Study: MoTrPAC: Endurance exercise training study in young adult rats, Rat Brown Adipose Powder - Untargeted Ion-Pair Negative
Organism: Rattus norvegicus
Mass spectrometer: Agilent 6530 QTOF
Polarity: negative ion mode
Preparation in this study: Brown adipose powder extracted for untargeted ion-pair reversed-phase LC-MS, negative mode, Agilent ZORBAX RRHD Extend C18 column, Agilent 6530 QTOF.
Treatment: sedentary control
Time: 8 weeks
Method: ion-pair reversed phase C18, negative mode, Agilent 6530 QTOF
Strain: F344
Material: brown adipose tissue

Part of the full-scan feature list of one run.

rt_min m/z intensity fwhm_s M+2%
1.39 739.208 2.4e4 3 -
1.39 876.252 2.4e4 3 -
1.39 735.232 2.2e4 3 -
1.39 168.043 1.9e4 14 -
1.41 323.078 8.5e4 14 2
1.41 693.185 6.3e4 4 -
1.41 510.119 5.3e4 4 8
1.41 788.182 4.7e4 6 5
1.41 647.163 3.7e4 5 5
1.41 834.204 3.4e4 4 -
1.41 242.080 3.1e4 14 -
1.41 975.223 2.5e4 3 -
1.41 651.139 2.0e4 4 -
1.41 506.144 1.8e4 6 -
1.41 1017.270 1.7e4 4 -
1.41 792.157 1.6e4 3 -
1.43 140.012 1.9e5 20 -
1.43 281.031 1.4e5 18 2
1.43 605.116 1.3e5 14 5
1.43 464.097 1.2e5 15 3
1.43 78.960 6.4e4 20 -
1.43 887.154 5.0e4 15 9
1.43 1028.173 3.7e4 15 10
1.43 929.201 3.1e4 13 7
1.43 1169.192 2.5e4 16 15
1.43 1070.220 2.4e4 13 -
1.43 746.135 2.1e4 15 -
1.46 116.072 2.2e4 7 -
1.53 314.028 2.0e4 13 -
1.63 845.107 6.3e4 9 6
1.63 704.088 4.5e4 9 5
1.63 986.126 3.2e4 8 7
1.63 1127.144 2.4e4 8 10
1.63 563.069 1.5e4 10 -
1.68 444.032 2.3e4 18 5
1.68 383.097 1.9e4 6 -
1.69 303.013 2.5e4 19 -
1.74 111.020 3.5e4 8 -
1.81 311.045 1.5e4 9 -
1.83 148.044 5.7e4 8 6
